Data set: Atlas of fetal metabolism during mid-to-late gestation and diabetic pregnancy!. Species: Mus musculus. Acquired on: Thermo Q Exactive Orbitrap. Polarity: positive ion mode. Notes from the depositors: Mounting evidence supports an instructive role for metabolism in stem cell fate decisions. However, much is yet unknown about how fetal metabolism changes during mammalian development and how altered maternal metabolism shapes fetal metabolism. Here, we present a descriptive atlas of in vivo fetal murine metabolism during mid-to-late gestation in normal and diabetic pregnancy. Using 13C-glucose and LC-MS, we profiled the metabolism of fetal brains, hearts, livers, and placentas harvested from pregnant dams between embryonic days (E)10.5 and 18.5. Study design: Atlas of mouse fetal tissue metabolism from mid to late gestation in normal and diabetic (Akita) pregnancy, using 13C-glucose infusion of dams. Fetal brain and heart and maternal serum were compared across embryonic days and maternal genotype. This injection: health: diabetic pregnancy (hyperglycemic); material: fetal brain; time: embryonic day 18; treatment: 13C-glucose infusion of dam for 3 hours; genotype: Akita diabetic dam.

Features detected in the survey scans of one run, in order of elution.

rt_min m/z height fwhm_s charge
10.53 212.1155 2.4e4 47 -
10.53 164.9204 2.3e4 24 -
10.53 338.0298 2.1e4 14 -
10.53 277.0315 1.7e4 21 -
10.53 224.9785 1.7e4 21 -
10.53 183.9651 1.6e4 21 -
10.53 158.9124 1.5e4 21 -
10.53 294.0579 1.5e4 21 -
10.53 250.0377 1.2e4 14 -
10.53 299.0134 1.2e4 21 -
10.53 314.1702 1.1e4 21 -
10.53 259.0211 1.0e4 21 -
10.53 89.0714 9.7e3 388 -
10.53 340.0273 9.5e3 24 -
10.53 208.1544 8.0e3 83 -
10.53 264.1589 7.7e3 24 -
10.59 502.0016 1.5e5 24 1
10.59 547.9707 3.1e4 24 -
10.59 507.0266 1.4e4 21 -
10.59 506.9426 1.3e4 21 -
10.59 655.1186 1.2e4 14 -
10.59 522.0081 1.1e4 17 -
10.59 240.9566 1.0e4 17 -
10.59 224.1280 1.0e4 113 -
10.65 466.0128 1.0e5 21 1
10.65 205.1294 5.5e4 28 -
10.65 189.1890 4.6e4 21 -
10.65 189.0893 4.3e4 14 -
10.65 484.9749 4.2e4 24 -
10.65 189.1686 3.6e4 17 -
10.65 506.9590 3.4e4 24 -
10.65 189.1321 3.4e4 21 -
10.65 189.2284 2.8e4 20 -
10.65 523.9708 2.0e4 24 -
10.65 152.0560 1.6e4 24 -
10.65 243.1371 1.5e4 85 -
10.65 189.1232 1.3e4 100 -
10.65 213.0707 1.1e4 14 -
10.65 828.5890 8.6e3 27 -
10.65 240.1704 8.1e3 83 -
10.65 206.1023 7.5e3 34 -
10.71 210.0608 1.2e5 21 -
10.71 217.0227 8.3e4 17 -
10.71 216.0192 8.2e4 17 -
10.71 230.9899 5.2e4 17 -
10.71 297.0563 4.1e4 20 1
10.71 212.0683 3.8e4 21 -
10.71 211.0642 3.8e4 21 -
10.71 190.1569 3.6e4 21 -
10.71 218.0259 2.6e4 17 -
10.71 487.9953 1.9e4 24 -
10.71 212.1181 1.9e4 41 -
10.71 296.0973 1.8e4 14 -
10.71 256.0298 1.7e4 24 -
10.71 233.1493 1.3e4 21 -
10.71 232.9968 1.3e4 14 -
10.71 299.0628 1.2e4 21 -
10.71 144.1382 1.2e4 45 -
10.71 254.1608 1.2e4 35 -
10.71 193.0341 1.1e4 17 -
10.71 528.9397 9.4e3 14 -
10.71 262.1433 8.9e3 90 -
10.71 270.1808 8.9e3 83 -
10.71 224.0762 8.9e3 14 -
10.71 450.0178 8.0e3 48 -
10.77 298.1869 8.2e4 35 1
10.77 606.0836 6.8e4 17 1
10.77 175.1440 4.8e4 20 -
10.77 264.0711 3.7e4 20 -
10.77 236.9981 2.2e4 21 -
10.77 286.0529 1.7e4 14 -
10.77 202.1071 8.4e3 83 -
10.77 112.0508 7.4e3 31 -
10.82 406.1449 4.7e4 17 -
10.82 141.1133 1.9e4 812 -
10.82 609.0933 1.6e4 17 -
10.82 628.0662 1.2e4 14 -
10.82 260.0102 1.1e4 90 -
10.82 164.1280 1.0e4 79 -
10.82 118.1003 6.6e3 24 -
10.88 369.2490 1.4e5 24 1
10.88 341.0026 1.0e5 52 1
10.88 322.9920 3.7e4 31 1
10.88 185.1284 3.0e4 27 -
10.88 213.1204 2.7e4 20 -
10.88 402.2260 2.5e4 20 -
10.88 344.0128 1.4e4 24 -
10.88 347.0229 1.0e4 20 -
10.88 178.1154 9.4e3 93 -
10.88 198.1235 6.9e3 70 -
10.88 187.0964 6.3e3 73 -
10.93 133.1129 5.0e4 25 -
10.93 203.0065 4.3e4 130 -
10.93 133.0930 3.6e4 21 -
10.93 483.9913 2.0e4 25 -
10.93 212.0164 1.5e4 42 -
10.93 146.1175 1.1e4 107 -
10.93 221.0169 8.5e3 66 -
10.93 300.8911 8.1e3 52 -
10.93 92.0711 6.5e3 56 -
10.99 357.2489 1.3e5 25 1
10.99 155.0789 1.1e5 25 1
10.99 306.0925 8.3e4 17 -
10.99 344.1843 7.2e4 25 1
10.99 136.1071 4.6e4 25 -
10.99 328.0745 3.5e4 17 -
10.99 179.1283 3.3e4 25 -
10.99 70.0659 1.9e4 28 -
10.99 177.0867 1.7e4 21 -
10.99 196.0930 1.5e4 24 -
10.99 137.1104 1.5e4 21 -
10.99 527.0336 1.4e4 17 -
10.99 171.0530 1.2e4 31 -
11.05 464.0805 2.3e5 17 1
11.05 133.1153 4.5e4 14 -
11.05 134.0943 4.4e4 24 -
11.05 133.0578 4.1e4 21 -
11.05 486.0624 4.0e4 21 1
11.05 163.1075 3.5e4 28 -
11.05 177.0608 2.7e4 21 -
11.05 133.0760 1.9e4 18 -
11.05 133.1039 1.6e4 21 -
11.05 195.0590 1.3e4 24 -
11.05 133.0865 1.2e4 25 -
11.05 253.0966 9.7e3 18 -
11.05 128.1071 8.0e3 117 -
11.05 618.0724 7.3e3 21 -
11.05 462.1454 6.6e3 49 -
11.10 306.0748 7.0e4 17 -
11.10 133.0800 6.6e4 28 -
11.10 133.1377 4.2e4 25 -
11.10 328.0568 1.7e4 14 -
11.10 340.0623 1.6e4 31 -
11.10 394.0162 8.0e3 14 -
11.10 136.0756 6.4e3 46 -
11.17 142.9480 8.7e4 83 -
11.17 424.1012 4.2e4 14 -
11.17 372.0345 4.1e4 21 -
11.17 218.9840 3.2e4 177 -
11.17 188.1756 2.3e4 69 -
11.17 201.9725 1.8e4 83 -
11.17 158.9219 1.3e4 80 -
11.17 434.1398 8.4e3 14 -
11.17 289.1499 7.2e3 18 -
11.17 244.0329 6.8e3 56 -
11.23 250.0375 1.6e4 24 -
11.23 161.1484 1.5e4 14 -
11.23 243.1574 1.2e4 21 -
11.23 232.1650 9.0e3 17 -
11.28 144.1018 4.2e4 35 -
11.28 161.1053 3.9e4 28 -
11.28 340.0187 1.3e4 14 -
11.28 161.1182 9.6e3 24 -
11.28 242.9068 5.9e3 35 -
11.28 225.1231 5.8e3 28 -
11.34 372.2155 1.2e5 24 1
11.34 183.1103 8.1e4 24 -
11.34 358.0290 5.9e4 21 -
11.34 362.9845 4.4e4 52 -
11.34 205.0922 3.1e4 21 -
11.34 188.1392 2.5e4 24 -
11.34 384.9666 1.4e4 48 -
11.34 223.0901 1.2e4 21 -
11.34 205.1181 1.0e4 45 -
11.34 262.9066 8.9e3 66 -
11.34 151.0865 7.9e3 70 -
11.34 164.1360 7.6e3 73 -
11.34 186.1123 6.5e3 46 -
11.34 330.2018 6.5e3 32 -
11.40 161.0736 4.5e4 21 -
11.40 161.1521 4.3e4 17 -
11.40 162.1254 3.8e4 24 -
11.40 161.1217 3.7e4 24 -
11.40 281.0867 1.4e4 21 -
11.40 161.1557 1.4e4 14 -
11.40 281.1279 1.1e4 14 -
11.40 161.1420 1.0e4 14 -
11.40 116.1072 9.3e3 28 -
11.40 342.1693 7.3e3 49 -
11.40 157.1698 7.3e3 35 -
11.40 179.0276 6.8e3 42 -
11.40 173.1365 6.2e3 42 -
11.46 598.0671 8.5e4 21 1
11.46 161.1495 3.2e4 17 -
11.46 603.0232 2.8e4 21 1
11.46 405.0089 1.8e4 17 -
11.46 100.0397 4.9e3 28 -
11.52 563.9763 1.5e4 28 -
11.52 242.9990 1.3e4 90 -
11.52 143.0702 6.4e3 31 -
11.57 177.1021 7.7e4 42 1
11.57 523.9971 6.7e4 31 1
11.57 160.0756 6.2e4 45 -
11.57 164.9299 3.6e4 77 -
11.57 261.1206 2.8e4 80 -
11.57 203.1502 1.7e4 28 -
11.57 160.1079 1.5e4 60 -
11.57 545.9806 1.4e4 25 -
11.57 499.0794 1.2e4 14 -
11.57 562.9929 8.8e3 21 -
